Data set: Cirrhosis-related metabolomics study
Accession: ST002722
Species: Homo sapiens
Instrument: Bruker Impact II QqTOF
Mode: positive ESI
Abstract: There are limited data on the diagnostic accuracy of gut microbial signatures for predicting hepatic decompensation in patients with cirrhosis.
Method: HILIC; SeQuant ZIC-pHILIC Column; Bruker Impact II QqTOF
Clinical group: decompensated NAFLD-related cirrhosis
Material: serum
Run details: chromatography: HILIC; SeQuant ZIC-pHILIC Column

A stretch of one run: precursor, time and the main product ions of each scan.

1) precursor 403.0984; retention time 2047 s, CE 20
403.0967,"100"

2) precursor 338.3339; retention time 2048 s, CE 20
90.0548,"100"

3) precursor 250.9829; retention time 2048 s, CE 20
241.9862,"100"
223.9751,"82"
196.9643,"66"
250.9869,"52"

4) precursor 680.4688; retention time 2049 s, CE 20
663.4540,"100"
664.4573,"56"
607.3909,"28"
665.4537,"13"

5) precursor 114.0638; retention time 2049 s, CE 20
70.0649,"100"
114.0659,"79"

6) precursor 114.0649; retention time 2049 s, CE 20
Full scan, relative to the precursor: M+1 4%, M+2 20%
114.0658,"100"
70.0653,"85"

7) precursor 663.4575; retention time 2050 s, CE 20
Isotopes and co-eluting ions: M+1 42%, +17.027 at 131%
663.4521,"100"

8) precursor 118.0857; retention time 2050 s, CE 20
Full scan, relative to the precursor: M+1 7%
72.0806,"100"

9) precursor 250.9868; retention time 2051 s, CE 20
241.9874,"100"
223.9760,"92"
250.9862,"57"
196.9651,"53"

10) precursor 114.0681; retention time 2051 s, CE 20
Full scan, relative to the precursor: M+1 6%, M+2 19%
70.0651,"100"
114.0661,"93"

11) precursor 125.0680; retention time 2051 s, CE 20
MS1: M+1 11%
125.0715,"100"
84.0439,"80"

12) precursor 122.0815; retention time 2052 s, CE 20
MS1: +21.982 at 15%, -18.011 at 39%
122.0968,"100"

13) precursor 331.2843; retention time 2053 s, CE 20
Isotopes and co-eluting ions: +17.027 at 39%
91.0545,"100"
149.0233,"45"

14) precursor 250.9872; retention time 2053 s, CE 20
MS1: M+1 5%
223.9751,"100"
241.9874,"82"
196.9666,"68"
250.9874,"45"

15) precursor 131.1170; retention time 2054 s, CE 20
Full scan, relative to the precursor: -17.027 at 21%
86.0967,"100"

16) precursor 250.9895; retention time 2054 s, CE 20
223.9756,"100"
241.9873,"97"
250.9874,"59"
196.9639,"49"

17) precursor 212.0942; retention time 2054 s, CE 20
212.0936,"100"

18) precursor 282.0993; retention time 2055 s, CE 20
282.1010,"100"
73.0288,"99"

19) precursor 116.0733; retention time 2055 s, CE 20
72.0806,"100"
70.0653,"21"

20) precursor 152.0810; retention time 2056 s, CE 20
95.0600,"100"

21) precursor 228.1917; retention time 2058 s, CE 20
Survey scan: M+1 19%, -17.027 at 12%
95.0851,"100"
109.1003,"53"
67.0544,"39"
81.0700,"36"
83.0849,"33"
193.1580,"28"

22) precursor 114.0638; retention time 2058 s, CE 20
114.0663,"100"
70.0653,"42"

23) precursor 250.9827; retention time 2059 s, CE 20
223.9753,"100"
241.9857,"72"
196.9644,"55"
250.9862,"55"

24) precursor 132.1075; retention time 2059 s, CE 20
86.0962,"100"

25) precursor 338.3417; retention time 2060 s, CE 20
338.3418,"100"
90.0547,"80"

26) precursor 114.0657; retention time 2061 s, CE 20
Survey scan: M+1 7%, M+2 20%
70.0648,"100"
114.0666,"83"

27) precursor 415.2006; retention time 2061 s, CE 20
119.0853,"100"

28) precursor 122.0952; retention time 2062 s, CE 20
122.0960,"100"

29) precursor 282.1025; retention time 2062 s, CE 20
282.0998,"100"
73.0284,"97"

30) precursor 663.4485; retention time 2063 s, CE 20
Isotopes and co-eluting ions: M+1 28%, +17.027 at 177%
663.4551,"100"

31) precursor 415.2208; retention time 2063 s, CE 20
119.0852,"100"

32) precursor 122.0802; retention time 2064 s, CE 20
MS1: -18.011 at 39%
122.0965,"100"

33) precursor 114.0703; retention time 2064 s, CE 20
70.0654,"100"

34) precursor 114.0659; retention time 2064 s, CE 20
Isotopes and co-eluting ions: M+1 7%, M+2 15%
114.0666,"100"
70.0649,"79"

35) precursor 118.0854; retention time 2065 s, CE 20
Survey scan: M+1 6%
72.0805,"100"
70.0644,"15"

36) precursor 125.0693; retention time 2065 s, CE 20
125.0698,"100"
84.0447,"79"

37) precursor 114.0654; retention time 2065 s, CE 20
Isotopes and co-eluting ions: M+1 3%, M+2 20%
114.0658,"100"
70.0648,"53"

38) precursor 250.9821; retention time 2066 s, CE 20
223.9763,"100"
241.9863,"92"
196.9652,"66"

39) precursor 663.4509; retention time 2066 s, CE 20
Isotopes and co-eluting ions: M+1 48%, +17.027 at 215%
663.4595,"100"

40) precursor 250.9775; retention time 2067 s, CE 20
223.9753,"100"
241.9884,"84"
196.9647,"55"

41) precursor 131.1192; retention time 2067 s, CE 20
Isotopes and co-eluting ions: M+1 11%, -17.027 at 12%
86.0964,"100"
131.1177,"14"

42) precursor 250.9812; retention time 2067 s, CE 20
223.9762,"100"
241.9868,"74"
196.9644,"49"

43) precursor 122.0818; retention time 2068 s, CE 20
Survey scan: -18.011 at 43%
122.0966,"100"

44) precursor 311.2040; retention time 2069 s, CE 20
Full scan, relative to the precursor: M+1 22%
91.0542,"100"
149.0214,"27"

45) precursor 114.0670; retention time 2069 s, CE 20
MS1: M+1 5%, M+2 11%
114.0657,"100"
70.0646,"49"

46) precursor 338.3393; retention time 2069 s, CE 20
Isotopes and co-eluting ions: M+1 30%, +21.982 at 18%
90.0552,"100"
338.3426,"94"

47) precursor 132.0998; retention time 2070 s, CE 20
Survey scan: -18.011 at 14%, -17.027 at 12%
86.0961,"100"

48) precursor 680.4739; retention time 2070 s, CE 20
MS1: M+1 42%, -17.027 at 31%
663.4537,"100"
664.4555,"51"
607.3915,"23"
665.4584,"13"
608.3900,"9"

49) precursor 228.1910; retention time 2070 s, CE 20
95.0851,"100"
81.0693,"48"
67.0542,"41"
109.1010,"41"
83.0856,"37"

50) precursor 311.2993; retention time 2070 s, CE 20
91.0538,"100"
149.0226,"37"

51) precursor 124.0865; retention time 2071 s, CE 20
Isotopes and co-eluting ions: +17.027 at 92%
122.0960,"100"

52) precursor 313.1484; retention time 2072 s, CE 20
91.0542,"100"
311.1980,"25"
149.0221,"20"

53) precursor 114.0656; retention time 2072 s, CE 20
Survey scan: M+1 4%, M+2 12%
114.0660,"100"
70.0652,"92"

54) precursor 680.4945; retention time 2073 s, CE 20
663.4540,"100"
664.4571,"51"
607.3914,"18"
665.4616,"14"
608.3953,"11"

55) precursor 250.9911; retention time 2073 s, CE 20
241.9855,"100"
223.9763,"96"
196.9651,"69"

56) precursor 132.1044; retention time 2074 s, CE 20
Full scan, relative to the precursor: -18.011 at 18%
86.0961,"100"

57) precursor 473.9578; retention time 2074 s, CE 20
473.9554,"100"
114.0652,"56"
464.9579,"54"

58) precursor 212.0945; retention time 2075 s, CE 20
212.0947,"100"
89.0594,"61"

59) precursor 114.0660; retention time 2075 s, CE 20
114.0660,"100"
70.0649,"78"

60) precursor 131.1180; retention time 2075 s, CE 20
86.0966,"100"

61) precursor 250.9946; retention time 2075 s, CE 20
223.9759,"100"
241.9872,"60"
196.9642,"45"

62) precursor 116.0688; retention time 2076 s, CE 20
72.0808,"100"
70.0651,"29"
114.0660,"15"

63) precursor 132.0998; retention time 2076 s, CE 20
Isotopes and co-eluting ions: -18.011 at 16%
86.0967,"100"
89.0709,"18"

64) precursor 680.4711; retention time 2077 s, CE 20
663.4521,"100"
664.4560,"47"
665.4562,"20"
607.3926,"17"

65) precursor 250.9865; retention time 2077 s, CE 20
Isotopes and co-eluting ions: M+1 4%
223.9759,"100"
241.9869,"82"
196.9639,"49"
250.9877,"41"

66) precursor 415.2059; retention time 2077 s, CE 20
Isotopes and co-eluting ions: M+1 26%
119.0855,"100"

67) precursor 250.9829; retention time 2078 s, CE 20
223.9758,"100"
241.9858,"67"
196.9658,"46"

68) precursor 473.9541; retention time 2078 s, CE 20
473.9605,"100"

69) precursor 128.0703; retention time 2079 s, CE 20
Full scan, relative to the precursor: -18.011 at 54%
84.0800,"100"

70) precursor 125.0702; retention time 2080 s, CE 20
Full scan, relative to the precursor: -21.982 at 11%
125.0700,"100"

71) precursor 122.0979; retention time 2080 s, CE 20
122.0956,"100"

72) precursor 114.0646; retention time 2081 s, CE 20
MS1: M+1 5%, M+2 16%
114.0660,"100"
70.0649,"76"

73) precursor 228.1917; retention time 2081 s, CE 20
95.0855,"100"
81.0695,"61"
67.0543,"55"
109.1009,"44"

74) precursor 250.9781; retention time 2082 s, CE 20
241.9861,"100"
223.9757,"82"
196.9656,"68"
